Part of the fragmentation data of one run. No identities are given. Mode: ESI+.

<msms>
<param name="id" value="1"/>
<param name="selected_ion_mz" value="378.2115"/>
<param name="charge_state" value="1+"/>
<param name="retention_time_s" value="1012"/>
<mzs>95.126 99.086 101.109 111.153 113.023 115.105 123.100 125.079 129.110 136.996 141.049 142.130 157.098 159.105 195.063 231.064 248.226 287.216 290.294 295.338 301.202 315.256 318.231 319.343 343.258 359.338 360.289 361.190</mzs>
<intensities>23 64 34 25 31 59 33 10 8 19 35 10 40 10 15 13 31 10 11 8 10 8 27 9 27 15 100 79</intensities>
</msms>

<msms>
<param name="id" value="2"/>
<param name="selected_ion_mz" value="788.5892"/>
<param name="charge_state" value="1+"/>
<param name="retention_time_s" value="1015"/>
<mzs>184.041 729.746 730.710 770.804 771.724</mzs>
<intensities>10 6 100 4 8</intensities>
</msms>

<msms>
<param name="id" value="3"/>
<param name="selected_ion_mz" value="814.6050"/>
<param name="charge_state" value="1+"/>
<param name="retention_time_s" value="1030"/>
<mzs>146.982 184.073 609.488 631.469 755.460 814.596</mzs>
<intensities>37 69 20 100 12 5</intensities>
</msms>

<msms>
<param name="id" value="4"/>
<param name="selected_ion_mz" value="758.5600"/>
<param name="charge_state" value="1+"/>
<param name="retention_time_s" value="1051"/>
<mzs>184.062 185.049 186.068</mzs>
<intensities>100 21 5</intensities>
</msms>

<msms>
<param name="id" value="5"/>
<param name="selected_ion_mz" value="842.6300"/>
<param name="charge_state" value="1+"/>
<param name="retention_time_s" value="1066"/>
<mzs>464.356 502.412 503.356 600.394 659.559 771.566 782.690 783.599 784.699 793.702 804.623 805.702 806.668 810.526 820.711 824.732 825.638</mzs>
<intensities>7 6 5 9 5 5 11 27 35 4 100 27 7 5 4 7 9</intensities>
</msms>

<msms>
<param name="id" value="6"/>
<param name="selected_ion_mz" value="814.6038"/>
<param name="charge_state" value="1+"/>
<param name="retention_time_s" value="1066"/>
<mzs>95.085 184.073 341.306 342.307 502.329 503.333 504.345 629.542 673.515 814.600</mzs>
<intensities>5 100 7 8 30 8 5 21 5 8</intensities>
</msms>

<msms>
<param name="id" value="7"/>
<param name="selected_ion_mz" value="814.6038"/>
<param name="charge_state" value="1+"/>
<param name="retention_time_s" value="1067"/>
<mzs>502.315 627.608 628.642 629.627 673.658 755.578 756.650</mzs>
<intensities>6 9 18 100 22 6 45</intensities>
</msms>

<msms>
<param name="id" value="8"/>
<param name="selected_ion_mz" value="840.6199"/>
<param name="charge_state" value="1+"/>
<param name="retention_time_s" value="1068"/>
<mzs>655.713 657.610 764.244 781.499 782.691 805.587 822.710 823.709</mzs>
<intensities>26 14 4 52 100 4 9 6</intensities>
</msms>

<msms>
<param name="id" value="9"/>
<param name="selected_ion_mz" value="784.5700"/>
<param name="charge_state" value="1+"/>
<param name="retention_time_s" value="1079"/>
<mzs>184.071 185.045 724.524 725.515</mzs>
<intensities>100 16 13 7</intensities>
</msms>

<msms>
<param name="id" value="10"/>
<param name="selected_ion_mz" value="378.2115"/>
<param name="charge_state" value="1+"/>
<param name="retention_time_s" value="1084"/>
<mzs>99.137 111.096 113.113 115.138 121.124 125.109 131.131 137.121 141.105 153.154 157.065 171.074 195.216 248.163 250.220 251.277 264.086 290.233 315.149 318.188 319.345 332.392 342.336 343.248 348.092 359.363 360.295 361.270</mzs>
<intensities>46 25 24 34 8 9 9 9 24 13 44 8 13 28 9 8 8 11 7 37 12 8 9 38 8 18 100 79</intensities>
</msms>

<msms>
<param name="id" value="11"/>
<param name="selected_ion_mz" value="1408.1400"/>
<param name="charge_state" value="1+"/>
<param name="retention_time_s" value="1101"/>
<mzs>703.730 704.635 705.607 718.665 886.171 886.877 887.741 888.679</mzs>
<intensities>87 100 19 4 5 60 72 17</intensities>
</msms>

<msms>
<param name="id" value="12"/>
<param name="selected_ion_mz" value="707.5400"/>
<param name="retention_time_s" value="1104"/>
<mzs>184.126 185.100 186.075</mzs>
<intensities>100 18 12</intensities>
</msms>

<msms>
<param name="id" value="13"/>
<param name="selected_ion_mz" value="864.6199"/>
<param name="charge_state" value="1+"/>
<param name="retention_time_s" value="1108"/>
<mzs>521.641 522.600 732.731 733.791 805.724 806.763 846.754</mzs>
<intensities>6 6 14 61 7 100 30</intensities>
</msms>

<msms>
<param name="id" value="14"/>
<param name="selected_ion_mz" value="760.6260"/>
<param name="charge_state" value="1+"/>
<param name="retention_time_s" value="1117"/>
<mzs>146.982 184.073 185.077 577.563 701.555 760.629</mzs>
<intensities>10 39 9 100 49 4</intensities>
</msms>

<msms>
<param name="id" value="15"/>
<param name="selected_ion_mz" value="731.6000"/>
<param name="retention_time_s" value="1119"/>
<mzs>184.077 185.071 186.056 713.798</mzs>
<intensities>100 32 14 19</intensities>
</msms>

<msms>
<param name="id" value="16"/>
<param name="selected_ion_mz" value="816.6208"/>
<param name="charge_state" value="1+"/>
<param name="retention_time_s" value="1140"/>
<mzs>631.836 675.621 758.684</mzs>
<intensities>14 23 100</intensities>
</msms>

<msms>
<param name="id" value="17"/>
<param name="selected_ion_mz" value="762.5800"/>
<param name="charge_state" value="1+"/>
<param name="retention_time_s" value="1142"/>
<mzs>184.073 185.077 186.077 187.081</mzs>
<intensities>100 41 43 10</intensities>
</msms>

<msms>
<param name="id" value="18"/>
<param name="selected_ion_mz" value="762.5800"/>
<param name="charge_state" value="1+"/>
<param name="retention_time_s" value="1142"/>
<mzs>184.058 185.073 186.073 187.063</mzs>
<intensities>100 51 44 11</intensities>
</msms>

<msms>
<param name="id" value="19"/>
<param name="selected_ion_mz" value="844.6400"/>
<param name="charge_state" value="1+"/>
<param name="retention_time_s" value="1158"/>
<mzs>184.133 502.558 661.691 784.709 785.696 786.837 806.729 807.702</mzs>
<intensities>14 4 12 19 88 58 100 27</intensities>
</msms>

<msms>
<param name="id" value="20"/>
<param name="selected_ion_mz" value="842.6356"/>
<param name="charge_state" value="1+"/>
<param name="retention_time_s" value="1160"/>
<mzs>146.982 184.073 513.233 637.517 659.500 672.841 709.371 783.494</mzs>
<intensities>35 40 6 18 100 4 4 12</intensities>
</msms>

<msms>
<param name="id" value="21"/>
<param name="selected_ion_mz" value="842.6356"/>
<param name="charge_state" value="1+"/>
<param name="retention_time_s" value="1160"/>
<mzs>659.671 783.528 784.630</mzs>
<intensities>14 100 61</intensities>
</msms>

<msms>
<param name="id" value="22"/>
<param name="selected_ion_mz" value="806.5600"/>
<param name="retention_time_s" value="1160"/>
<mzs>146.982 184.073 601.518 623.501 747.493 806.567</mzs>
<intensities>52 9 28 100 57 33</intensities>
</msms>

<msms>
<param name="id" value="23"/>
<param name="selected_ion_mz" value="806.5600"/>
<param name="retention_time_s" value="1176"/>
<mzs>146.982 184.073 601.518 623.501 747.493 806.567</mzs>
<intensities>43 4 24 100 56 34</intensities>
</msms>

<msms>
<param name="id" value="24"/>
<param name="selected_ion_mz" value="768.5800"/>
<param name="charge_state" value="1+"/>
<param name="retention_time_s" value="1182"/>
<mzs>184.086 185.030 526.338 527.360</mzs>
<intensities>100 17 4 8</intensities>
</msms>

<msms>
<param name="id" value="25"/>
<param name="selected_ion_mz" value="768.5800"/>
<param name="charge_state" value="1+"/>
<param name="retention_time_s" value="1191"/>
<mzs>184.044 185.043 526.330 527.389</mzs>
<intensities>100 18 4 7</intensities>
</msms>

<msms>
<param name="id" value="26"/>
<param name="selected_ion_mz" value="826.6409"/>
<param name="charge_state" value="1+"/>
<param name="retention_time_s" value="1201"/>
<mzs>146.982 184.073 185.076 279.146 767.492</mzs>
<intensities>5 100 5 11 6</intensities>
</msms>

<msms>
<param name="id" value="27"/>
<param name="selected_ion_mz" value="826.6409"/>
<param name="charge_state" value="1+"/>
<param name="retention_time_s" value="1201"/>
<mzs>184.131 279.246 462.421 464.317 502.295 586.454 641.745 643.561 694.512 764.986 766.675 767.552 768.709 790.905 795.719 797.587 808.582 809.499 810.784</mzs>
<intensities>30 13 12 9 6 4 4 6 4 4 11 100 41 7 5 8 17 6 5</intensities>
</msms>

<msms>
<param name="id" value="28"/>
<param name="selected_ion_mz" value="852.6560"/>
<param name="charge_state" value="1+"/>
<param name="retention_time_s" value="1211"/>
<mzs>283.290 337.284 349.263 464.432 465.338 478.444 490.455 536.522 550.379 579.725 705.628 722.447 734.818 735.603 767.637 773.445 774.612 781.607 784.747 792.616 793.666 794.803 803.826 816.561 818.943 832.666 834.625 835.856</mzs>
<intensities>17 7 8 30 9 11 33 8 7 12 8 11 16 52 9 7 7 8 7 59 100 95 10 7 9 10 20 7</intensities>
</msms>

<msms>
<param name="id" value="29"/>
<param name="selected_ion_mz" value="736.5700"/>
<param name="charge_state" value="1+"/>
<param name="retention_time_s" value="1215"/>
<mzs>184.073 185.077 186.077</mzs>
<intensities>100 25 10</intensities>
</msms>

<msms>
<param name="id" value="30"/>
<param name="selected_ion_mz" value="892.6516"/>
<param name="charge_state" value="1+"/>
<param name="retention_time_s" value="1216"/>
<mzs>490.509 833.669 834.720 892.640</mzs>
<intensities>6 14 100 23</intensities>
</msms>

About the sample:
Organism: Homo sapiens
Acquired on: LTQ Velos ETD
Run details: clinical group: reference population, no known metabolic disease; material: blood plasma; method: LC-MS/MS lipidomics positive mode
Data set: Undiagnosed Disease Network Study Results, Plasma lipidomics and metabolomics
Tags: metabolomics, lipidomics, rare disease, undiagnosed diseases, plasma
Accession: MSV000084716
